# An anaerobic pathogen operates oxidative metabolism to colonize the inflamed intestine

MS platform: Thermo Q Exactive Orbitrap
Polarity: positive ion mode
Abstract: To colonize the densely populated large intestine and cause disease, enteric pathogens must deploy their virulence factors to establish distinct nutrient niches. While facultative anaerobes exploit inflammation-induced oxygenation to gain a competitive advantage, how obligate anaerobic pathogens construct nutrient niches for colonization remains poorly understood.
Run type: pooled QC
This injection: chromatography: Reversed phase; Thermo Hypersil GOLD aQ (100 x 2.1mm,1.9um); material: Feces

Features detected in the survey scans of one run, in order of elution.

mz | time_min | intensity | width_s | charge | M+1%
112.0178 | 18.75 | 5.5e5 | 20 | - | -
83.0608 | 18.77 | 2.0e6 | 8 | - | -
510.3636 | 18.77 | 9.9e5 | 5 | - | -
87.0808 | 18.77 | 8.4e5 | 39 | - | -
102.0339 | 18.77 | 7.0e5 | 18 | - | -
81.5210 | 18.77 | 4.2e5 | 11 | - | -
515.3189 | 18.77 | 4.1e5 | 4 | - | -
85.0846 | 18.77 | 3.6e5 | 5 | - | -
80.0498 | 18.79 | 1.7e6 | 13 | - | -
369.3514 | 18.81 | 1.6e6 | 43 | 1 | 31
90.5262 | 18.81 | 8.0e5 | 6 | - | -
112.0178 | 18.81 | 5.6e5 | 11 | - | -
441.3725 | 18.88 | 5.9e5 | 5 | 1 | 29
73.0648 | 18.88 | 3.8e5 | 103 | - | -
99.5124 | 18.90 | 5.0e5 | 87 | - | -
118.0861 | 18.93 | 1.6e6 | 13 | - | -
92.0372 | 18.93 | 1.0e6 | 11 | - | -
102.1278 | 18.93 | 6.2e5 | 22 | - | -
556.4418 | 18.96 | 3.5e5 | 8 | 1 | 28
199.1693 | 19.01 | 7.1e5 | 6 | 1 | 14
512.4157 | 19.01 | 4.3e5 | 9 | 1 | 29
259.2056 | 19.04 | 9.2e5 | 6 | 1 | 20
107.9668 | 19.04 | 6.4e5 | 26 | - | -
468.3894 | 19.04 | 4.9e5 | 9 | 1 | 25
98.5122 | 19.04 | 4.3e5 | 6 | - | -
90.5262 | 19.06 | 8.2e5 | 28 | - | -
112.0178 | 19.06 | 6.8e5 | 17 | - | -
81.5211 | 19.06 | 4.8e5 | 21 | - | -
424.3631 | 19.06 | 4.6e5 | 9 | 1 | 28
380.3368 | 19.06 | 4.5e5 | 10 | 1 | 24
336.3106 | 19.06 | 4.1e5 | 9 | 1 | 16
87.0808 | 19.09 | 7.8e5 | 7 | - | -
403.2326 | 19.11 | 3.8e5 | 6 | - | -
83.0609 | 19.14 | 1.9e6 | 21 | - | -
102.0340 | 19.14 | 8.4e5 | 19 | - | -
111.0201 | 19.16 | 1.6e6 | 34 | - | -
110.0200 | 19.16 | 6.7e5 | 54 | - | -
99.0555 | 19.16 | 5.7e5 | 49 | - | -
98.5122 | 19.16 | 4.5e5 | 13 | - | -
428.1985 | 19.22 | 6.5e5 | 5 | 1 | 29
383.1405 | 19.22 | 6.5e5 | 5 | 1 | 24
400.1672 | 19.22 | 3.9e5 | 5 | 1 | 25
482.3240 | 19.27 | 1.2e6 | 6 | 1 | 25
439.3569 | 19.27 | 7.8e5 | 6 | 1 | 33
485.2874 | 19.27 | 3.2e5 | 6 | 1 | 24
87.0808 | 19.30 | 7.8e5 | 9 | - | -
81.5211 | 19.35 | 4.3e5 | 16 | - | -
80.0498 | 19.37 | 1.7e6 | 15 | - | -
111.0201 | 19.37 | 1.4e6 | 8 | - | -
107.9668 | 19.37 | 6.1e5 | 17 | - | -
112.0178 | 19.37 | 6.1e5 | 22 | - | -
336.3106 | 19.40 | 3.4e5 | 6 | 1 | 21
228.2323 | 19.42 | 2.7e6 | 7 | 1 | 15
92.0372 | 19.42 | 1.1e6 | 17 | - | -
87.0808 | 19.53 | 7.3e5 | 8 | - | -
367.1328 | 19.54 | 9.4e5 | 5 | 1 | 26
102.1278 | 19.55 | 4.4e5 | 18 | - | -
102.0340 | 19.59 | 6.2e5 | 13 | - | -
112.0178 | 19.59 | 5.3e5 | 7 | - | -
110.0199 | 19.62 | 7.0e5 | 6 | - | -
92.0372 | 19.67 | 9.9e5 | 10 | - | -
110.0199 | 19.67 | 8.4e5 | 5 | - | -
83.0609 | 19.70 | 1.9e6 | 16 | - | -
74.0964 | 19.70 | 1.8e6 | 37 | - | -
111.0201 | 19.70 | 1.6e6 | 17 | - | -
90.5262 | 19.70 | 7.6e5 | 27 | - | -
118.0862 | 19.73 | 1.7e6 | 19 | - | -
87.0808 | 19.74 | 7.3e5 | 15 | - | -
110.0200 | 19.74 | 6.4e5 | 9 | - | -
107.9668 | 19.74 | 6.0e5 | 25 | - | -
98.5122 | 19.77 | 5.1e5 | 25 | - | -
99.5124 | 19.80 | 6.0e5 | 36 | - | -
73.0648 | 19.80 | 3.8e5 | 45 | - | -
570.4575 | 19.80 | 3.6e5 | 12 | 1 | 30
92.0372 | 19.82 | 9.9e5 | 9 | - | -
87.0808 | 19.85 | 7.4e5 | 9 | - | -
102.0341 | 19.85 | 5.4e5 | 6 | - | -
102.1278 | 19.85 | 4.2e5 | 25 | - | -
118.0861 | 19.89 | 1.7e6 | 9 | - | -
526.4313 | 19.89 | 5.8e5 | 12 | 1 | 29
352.3208 | 19.89 | 3.6e5 | 8 | 1 | 25
111.0201 | 19.92 | 1.6e6 | 38 | - | -
92.0372 | 19.92 | 1.0e6 | 6 | - | -
110.0199 | 19.92 | 8.9e5 | 17 | - | -
102.0339 | 19.92 | 8.1e5 | 12 | - | -
480.1571 | 19.92 | 6.1e5 | 6 | 1 | 38
99.0555 | 19.92 | 5.3e5 | 31 | - | -
463.1304 | 19.92 | 5.2e5 | 6 | 1 | 39
81.5211 | 19.92 | 5.0e5 | 22 | - | -
485.1124 | 19.92 | 3.7e5 | 6 | 1 | 45
94.0453 | 19.92 | 3.3e5 | 36 | - | -
438.3788 | 19.94 | 6.8e5 | 12 | 1 | 25
394.3527 | 19.94 | 6.6e5 | 12 | 1 | 22
482.4050 | 19.94 | 6.1e5 | 12 | 1 | 28
90.5262 | 19.97 | 8.0e5 | 22 | - | -
350.3263 | 19.97 | 5.0e5 | 13 | 1 | 21
107.9668 | 20.02 | 5.1e5 | 8 | - | -
87.0808 | 20.04 | 7.7e5 | 13 | - | -
507.1403 | 20.07 | 1.0e6 | 5 | 1 | 32
526.3139 | 20.07 | 5.4e5 | 7 | 1 | 27
118.0862 | 20.16 | 1.7e6 | 14 | - | -
83.0609 | 20.16 | 1.7e6 | 24 | - | -
107.9668 | 20.20 | 5.8e5 | 7 | - | -
102.0340 | 20.23 | 7.1e5 | 12 | - | -
99.0555 | 20.23 | 5.8e5 | 14 | - | -
102.1278 | 20.23 | 3.9e5 | 7 | - | -
74.0964 | 20.28 | 1.4e6 | 18 | - | -
92.0372 | 20.32 | 9.6e5 | 2 | - | -
90.5262 | 20.32 | 7.9e5 | 21 | - | -
87.0808 | 20.32 | 7.6e5 | 10 | - | -
110.0200 | 20.38 | 8.6e5 | 9 | - | -
107.9668 | 20.41 | 5.7e5 | 12 | - | -
102.1278 | 20.43 | 3.6e5 | 10 | - | -
118.0862 | 20.46 | 1.7e6 | 10 | - | -
110.0200 | 20.46 | 9.7e5 | 6 | - | -
92.0372 | 20.46 | 9.6e5 | 10 | - | -
112.0178 | 20.46 | 6.7e5 | 39 | - | -
102.0340 | 20.49 | 6.3e5 | 12 | - | -
80.0498 | 20.50 | 1.7e6 | 5 | - | -
74.0964 | 20.54 | 1.2e6 | 7 | - | -
92.0372 | 20.54 | 1.0e6 | 7 | - | -
110.0200 | 20.54 | 9.4e5 | 5 | - | -
90.5262 | 20.54 | 8.1e5 | 6 | - | -
87.0808 | 20.54 | 7.4e5 | 9 | - | -
107.9668 | 20.54 | 5.5e5 | 5 | - | -
102.1278 | 20.56 | 3.6e5 | 15 | - | -
98.5122 | 20.58 | 6.6e5 | 51 | - | -
73.0648 | 20.63 | 3.5e5 | 5 | - | -
110.0200 | 20.65 | 1.1e6 | 5 | - | -
92.0372 | 20.65 | 1.0e6 | 6 | - | -
83.0609 | 20.67 | 1.8e6 | 9 | - | -
111.0202 | 20.67 | 1.8e6 | 58 | - | -
80.0498 | 20.67 | 1.7e6 | 6 | - | -
102.0340 | 20.67 | 7.7e5 | 14 | - | -
112.0179 | 20.67 | 7.3e5 | 22 | - | -
81.5211 | 20.67 | 4.9e5 | 5 | - | -
118.0862 | 20.69 | 1.6e6 | 6 | - | -
90.5262 | 20.75 | 8.5e5 | 16 | - | -
98.5122 | 20.75 | 6.2e5 | 8 | - | -
81.5211 | 20.75 | 4.5e5 | 18 | - | -
73.0648 | 20.75 | 3.7e5 | 33 | - | -
110.0200 | 20.76 | 9.7e5 | 11 | - | -
83.0609 | 20.78 | 1.7e6 | 18 | - | -
98.5122 | 20.80 | 7.5e5 | 6 | - | -
87.0808 | 20.87 | 7.5e5 | 5 | - | -
110.0200 | 20.93 | 9.7e5 | 11 | - | -
92.0372 | 20.93 | 9.7e5 | 6 | - | -
99.5124 | 20.97 | 6.2e5 | 30 | - | -
118.0862 | 21.00 | 1.7e6 | 26 | - | -
546.4881 | 21.00 | 1.2e6 | 10 | 1 | 39
98.5124 | 21.00 | 5.9e5 | 5 | - | -
81.5212 | 21.02 | 3.9e5 | 7 | - | -
92.0372 | 21.05 | 9.8e5 | 11 | - | -
87.0808 | 21.05 | 7.6e5 | 20 | - | -
452.3945 | 21.07 | 3.3e5 | 16 | 1 | 28
110.0200 | 21.10 | 1.1e6 | 8 | - | -
102.0340 | 21.10 | 6.9e5 | 29 | - | -
80.0498 | 21.12 | 1.7e6 | 8 | - | -
90.5262 | 21.12 | 7.9e5 | 31 | - | -
107.9668 | 21.12 | 5.5e5 | 42 | - | -
102.1278 | 21.15 | 3.2e5 | 13 | - | -
83.0610 | 21.20 | 1.4e6 | 15 | - | -
99.0555 | 21.20 | 6.1e5 | 49 | - | -
92.0372 | 21.25 | 9.5e5 | 16 | - | -
87.0808 | 21.27 | 6.9e5 | 6 | - | -
89.5071 | 21.27 | 4.5e5 | 169 | - | -
112.0179 | 21.34 | 6.4e5 | 13 | - | -
87.0808 | 21.36 | 7.3e5 | 16 | - | -
110.0200 | 21.38 | 1.1e6 | 19 | - | -
81.5211 | 21.42 | 4.4e5 | 22 | - | -
92.0372 | 21.44 | 9.1e5 | 7 | - | -
98.5122 | 21.44 | 7.9e5 | 6 | - | -
99.0555 | 21.49 | 6.7e5 | 21 | - | -
112.0178 | 21.58 | 6.7e5 | 23 | - | -
92.0372 | 21.59 | 9.8e5 | 10 | - | -
94.0453 | 21.59 | 3.4e5 | 8 | - | -
87.0808 | 21.64 | 6.9e5 | 5 | - | -
118.0862 | 21.65 | 1.8e6 | 37 | - | -
81.5211 | 21.65 | 3.7e5 | 6 | - | -
74.0600 | 21.73 | 4.8e5 | 212 | - | -
80.0498 | 21.74 | 1.7e6 | 9 | - | -
87.0808 | 21.74 | 7.2e5 | 7 | - | -
89.5071 | 21.78 | 4.5e5 | 5 | - | -
81.5211 | 21.78 | 3.7e5 | 6 | - | -
99.5124 | 21.78 | 6.2e5 | 64 | - | -
73.0648 | 21.78 | 3.7e5 | 21 | - | -
99.0554 | 21.81 | 6.4e5 | 3 | - | -
87.0808 | 21.84 | 6.8e5 | 3 | - | -
83.0609 | 21.86 | 1.5e6 | 9 | - | -
80.0498 | 21.88 | 1.7e6 | 24 | - | -
111.0201 | 21.90 | 1.7e6 | 6 | - | -
113.9636 | 21.93 | 3.4e5 | 14 | - | -
87.0808 | 21.97 | 7.4e5 | 13 | - | -
628.1945 | 21.97 | 5.0e5 | 13 | 1 | 57
90.5262 | 21.97 | 8.0e5 | 16 | - | -
92.0372 | 21.98 | 1.0e6 | 25 | - | -
112.0178 | 21.98 | 7.0e5 | 16 | - | -
102.0339 | 21.98 | 6.9e5 | 9 | - | -
83.0609 | 22.01 | 1.9e6 | 20 | - | -
90.5262 | 22.14 | 7.9e5 | 15 | - | -
139.9879 | 22.14 | 4.4e5 | 358 | - | -
81.5212 | 22.16 | 3.6e5 | 7 | - | -
99.5124 | 22.18 | 6.0e5 | 19 | - | -
111.0201 | 22.22 | 1.8e6 | 33 | - | -
92.0372 | 22.22 | 1.0e6 | 23 | - | -
87.0808 | 22.22 | 7.4e5 | 10 | - | -
102.0339 | 22.22 | 7.2e5 | 18 | - | -
112.0178 | 22.22 | 6.8e5 | 25 | - | -
89.5071 | 22.22 | 5.3e5 | 21 | - | -
81.5210 | 22.22 | 4.5e5 | 10 | - | -
83.0609 | 22.25 | 1.9e6 | 23 | - | -
113.9636 | 22.25 | 3.5e5 | 12 | - | -
228.1959 | 22.32 | 1.9e6 | 9 | 1 | 14
431.3842 | 22.32 | 1.8e6 | 9 | 1 | 27
408.3083 | 22.32 | 1.4e6 | 9 | 1 | 24
99.0555 | 22.32 | 6.9e5 | 21 | - | -
244.1907 | 22.32 | 6.3e5 | 9 | 1 | 14
209.1536 | 22.32 | 4.6e5 | 9 | 1 | 16
208.1696 | 22.32 | 4.2e5 | 9 | 1 | 12
73.0648 | 22.32 | 4.1e5 | 32 | - | -
198.1853 | 22.32 | 3.3e5 | 9 | 1 | 13
118.0862 | 22.35 | 1.8e6 | 24 | - | -
89.5071 | 22.37 | 5.5e5 | 9 | - | -
81.5211 | 22.37 | 4.6e5 | 12 | - | -
581.1759 | 22.42 | 4.0e5 | 10 | 1 | 42
99.0555 | 22.44 | 5.9e5 | 11 | - | -
92.0371 | 22.50 | 1.0e6 | 8 | - | -
89.5071 | 22.50 | 5.7e5 | 7 | - | -
118.0861 | 22.52 | 1.6e6 | 4 | - | -
111.0201 | 22.54 | 1.7e6 | 4 | - | -
102.0339 | 22.54 | 7.1e5 | 17 | - | -
112.0178 | 22.54 | 6.9e5 | 5 | - | -
89.5071 | 22.55 | 5.8e5 | 12 | - | -
98.5122 | 22.56 | 1.0e6 | 55 | - | -
90.5262 | 22.57 | 8.1e5 | 27 | - | -
73.0648 | 22.57 | 3.6e5 | 31 | - | -
74.0964 | 22.57 | 6.1e5 | 15 | - | -
427.3571 | 22.57 | 3.7e5 | 7 | 1 | 30
80.0498 | 22.59 | 1.7e6 | 16 | - | -
118.0862 | 22.59 | 1.6e6 | 4 | - | -
112.0178 | 22.59 | 7.2e5 | 23 | - | -
99.0555 | 22.59 | 6.5e5 | 16 | - | -
81.5211 | 22.62 | 4.5e5 | 22 | - | -
111.0201 | 22.73 | 1.7e6 | 16 | - | -
87.0808 | 22.73 | 7.8e5 | 37 | - | -
554.1758 | 22.76 | 6.7e5 | 9 | 1 | 49
113.9636 | 22.76 | 3.8e5 | 27 | - | -
228.1959 | 22.81 | 2.2e6 | 11 | 1 | 15
226.1801 | 22.81 | 2.0e6 | 9 | 1 | 12
244.1907 | 22.81 | 1.4e6 | 9 | 1 | 12
431.3842 | 22.81 | 1.3e6 | 11 | 1 | 23
98.5122 | 22.81 | 1.0e6 | 13 | - | -
408.3083 | 22.81 | 9.0e5 | 11 | 1 | 22
209.1536 | 22.81 | 3.1e5 | 9 | 1 | 15
111.0201 | 22.86 | 1.7e6 | 10 | - | -
92.0372 | 22.86 | 9.9e5 | 13 | - | -
89.5071 | 22.86 | 6.6e5 | 16 | - | -
83.0609 | 22.88 | 1.8e6 | 24 | - | -
102.0339 | 22.88 | 7.0e5 | 16 | - | -
184.9856 | 22.88 | 5.5e5 | 367 | 1 | 7
118.0861 | 22.91 | 1.8e6 | 10 | - | -
99.0555 | 22.91 | 6.4e5 | 11 | - | -
134.0812 | 22.93 | 5.5e5 | 325 | - | -
107.9668 | 22.93 | 5.0e5 | 28 | - | -
112.0178 | 22.95 | 6.2e5 | 17 | - | -
162.0761 | 22.97 | 1.3e6 | 493 | 1 | 7
90.5262 | 23.00 | 7.8e5 | 21 | - | -
99.5124 | 23.00 | 6.0e5 | 8 | - | -
74.0964 | 23.05 | 5.0e5 | 14 | - | -
80.0498 | 23.09 | 1.7e6 | 13 | 1 | 7
111.0201 | 23.09 | 1.6e6 | 14 | - | -
92.0372 | 23.12 | 9.7e5 | 6 | - | -
99.0555 | 23.13 | 6.5e5 | 7 | - | -
89.5071 | 23.16 | 6.1e5 | 12 | - | -
92.0372 | 23.20 | 9.9e5 | 11 | - | -
99.5124 | 23.20 | 6.1e5 | 27 | - | -
73.0648 | 23.20 | 3.9e5 | 51 | - | -
87.0808 | 23.22 | 7.8e5 | 14 | - | -
81.5211 | 23.23 | 4.4e5 | 11 | - | -
118.0862 | 23.28 | 1.6e6 | 8 | - | -
87.0808 | 23.28 | 7.8e5 | 26 | - | -
112.0178 | 23.28 | 7.5e5 | 20 | - | -
74.0964 | 23.30 | 4.7e5 | 9 | - | -
90.5072 | 23.32 | 3.8e5 | 68 | - | -
89.5071 | 23.36 | 6.7e5 | 8 | - | -
90.5262 | 23.38 | 1.0e6 | 15 | - | -
74.0964 | 23.40 | 4.5e5 | 10 | - | -
107.9668 | 23.40 | 4.3e5 | 33 | - | -
99.5313 | 23.49 | 3.7e5 | 86 | - | -
80.0498 | 23.57 | 1.8e6 | 27 | - | -
268.2454 | 23.57 | 3.7e5 | 96 | - | -
99.0554 | 23.58 | 7.1e5 | 27 | - | -
112.0178 | 23.58 | 6.7e5 | 15 | - | -
74.0964 | 23.58 | 4.6e5 | 14 | - | -
92.0372 | 23.60 | 9.9e5 | 5 | - | -
74.0600 | 23.60 | 5.1e5 | 38 | - | -
90.5262 | 23.63 | 1.4e6 | 15 | - | -
125.9862 | 23.63 | 6.4e5 | 173 | - | -
167.0128 | 23.63 | 6.2e5 | 84 | 1 | 8
118.0861 | 23.65 | 1.9e6 | 11 | - | -
111.0201 | 23.65 | 1.8e6 | 27 | - | -
102.0339 | 23.65 | 1.2e6 | 53 | - | -
81.5210 | 23.65 | 7.8e5 | 25 | - | -
89.5071 | 23.65 | 7.7e5 | 15 | - | -
112.0178 | 23.65 | 7.1e5 | 9 | - | -
111.0390 | 23.65 | 3.9e5 | 16 | - | -
92.0372 | 23.72 | 1.0e6 | 6 | - | -
89.5070 | 23.72 | 9.5e5 | 3 | - | -
111.0201 | 23.74 | 1.7e6 | 6 | - | -
83.0609 | 23.75 | 1.7e6 | 3 | - | -
80.0498 | 23.75 | 1.4e6 | 2 | - | -
112.0178 | 23.76 | 6.8e5 | 18 | - | -
94.0453 | 23.76 | 4.4e5 | 38 | - | -
90.5262 | 23.78 | 1.3e6 | 5 | - | -
144.9822 | 23.78 | 5.4e5 | 355 | - | -
83.0608 | 23.79 | 2.0e6 | 3 | - | -
87.0808 | 23.79 | 8.3e5 | 11 | - | -
111.0390 | 23.79 | 3.8e5 | 34 | - | -
74.0600 | 23.79 | 4.9e5 | 12 | - | -
92.0372 | 23.81 | 1.1e6 | 6 | 1 | 7
74.0601 | 23.82 | 4.6e5 | 3 | - | -
125.9862 | 23.84 | 5.7e5 | 118 | - | -
106.0862 | 23.84 | 3.4e5 | 4 | - | -
118.0861 | 23.86 | 1.8e6 | 9 | - | -
141.9587 | 23.87 | 5.6e5 | 60 | - | -
89.5070 | 23.89 | 1.1e6 | 5 | - | -
107.9668 | 23.89 | 3.5e5 | 7 | - | -
87.0808 | 23.91 | 7.3e5 | 2 | - | -
74.0600 | 23.91 | 4.6e5 | 4 | - | -
94.0453 | 23.91 | 4.1e5 | 22 | - | -
89.5070 | 23.93 | 1.2e6 | 3 | - | -
113.9636 | 23.96 | 9.8e5 | 19 | - | -
87.0808 | 23.96 | 7.1e5 | 4 | - | -
90.5262 | 23.97 | 1.0e6 | 3 | - | -
141.9586 | 23.97 | 6.1e5 | 6 | - | -
83.0608 | 23.97 | 1.9e6 | 5 | 1 | 1
113.9636 | 23.98 | 1.0e6 | 3 | - | -
85.0845 | 23.98 | 3.9e5 | 12 | - | -
90.5262 | 24.00 | 1.1e6 | 3 | - | -
83.0609 | 24.00 | 1.7e6 | 5 | 1 | 1
85.0847 | 24.00 | 3.6e5 | 4 | - | -
106.0862 | 24.01 | 3.2e5 | 8 | - | -
89.5070 | 24.02 | 1.4e6 | 8 | - | -
87.0808 | 24.02 | 7.3e5 | 5 | - | -
73.0648 | 24.02 | 3.9e5 | 21 | - | -
141.9586 | 24.03 | 7.8e5 | 5 | - | -
107.9668 | 24.03 | 3.7e5 | 5 | - | -
90.5262 | 24.04 | 9.8e5 | 3 | - | -
106.0862 | 24.04 | 3.3e5 | 2 | - | -
83.0609 | 24.06 | 1.6e6 | 2 | - | -
74.0600 | 24.06 | 4.6e5 | 9 | - | -
107.9668 | 24.07 | 3.5e5 | 5 | - | -
118.0861 | 24.08 | 2.0e6 | 21 | - | -
113.9636 | 24.08 | 1.1e6 | 4 | - | -
112.0178 | 24.08 | 4.6e5 | 3 | - | -
110.5217 | 24.09 | 3.3e5 | 5 | - | -
89.5071 | 24.13 | 1.5e6 | 5 | - | -
87.0808 | 24.13 | 7.5e5 | 12 | - | -
141.9587 | 24.16 | 9.2e5 | 8 | 1 | 3
113.9636 | 24.17 | 1.4e6 | 9 | - | -
80.0498 | 24.17 | 1.0e6 | 7 | - | -
74.0601 | 24.17 | 4.6e5 | 3 | - | -
107.9667 | 24.17 | 3.5e5 | 3 | - | -
81.5211 | 24.19 | 5.1e5 | 12 | - | -
141.9587 | 24.21 | 9.6e5 | 3 | - | -
83.0609 | 24.24 | 2.0e6 | 21 | - | -
92.0372 | 24.24 | 8.5e5 | 5 | - | -
102.0339 | 24.24 | 7.8e5 | 7 | - | -
94.0453 | 24.24 | 3.3e5 | 6 | - | -
110.5217 | 24.24 | 3.2e5 | 10 | - | -
141.9587 | 24.26 | 9.3e5 | 2 | - | -
144.9822 | 24.26 | 5.4e5 | 8 | - | -
80.0498 | 24.28 | 9.9e5 | 8 | - | -
106.0863 | 24.28 | 3.9e5 | 12 | - | -
158.0029 | 24.29 | 6.7e5 | 14 | - | -
92.0372 | 24.29 | 8.4e5 | 4 | - | -
87.0808 | 24.30 | 6.7e5 | 8 | - | -
158.0029 | 24.32 | 7.1e5 | 7 | - | -
89.5071 | 24.33 | 1.7e6 | 7 | - | -
90.5262 | 24.33 | 9.9e5 | 11 | - | -
110.5217 | 24.33 | 3.3e5 | 5 | - | -
99.0555 | 24.34 | 6.9e5 | 17 | - | -
81.5211 | 24.34 | 5.2e5 | 7 | - | -
107.9668 | 24.34 | 3.2e5 | 9 | - | -
141.9587 | 24.36 | 1.1e6 | 6 | - | -
118.0861 | 24.39 | 2.0e6 | 10 | - | -
141.9587 | 24.39 | 1.1e6 | 2 | - | -
89.5071 | 24.40 | 1.7e6 | 4 | - | -
90.5262 | 24.40 | 8.4e5 | 3 | - | -
106.0863 | 24.40 | 4.1e5 | 7 | - | -
87.0808 | 24.41 | 6.7e5 | 5 | - | -
73.0648 | 24.41 | 3.7e5 | 14 | - | -
81.5211 | 24.42 | 4.9e5 | 8 | - | -
144.9822 | 24.42 | 5.2e5 | 58 | - | -
83.0609 | 24.43 | 1.7e6 | 18 | - | -
89.5071 | 24.44 | 1.8e6 | 6 | 1 | 9
158.0029 | 24.45 | 7.6e5 | 5 | - | -
102.0340 | 24.46 | 7.0e5 | 11 | - | -
141.9587 | 24.47 | 1.1e6 | 4 | - | -
107.9668 | 24.48 | 3.1e5 | 5 | - | -
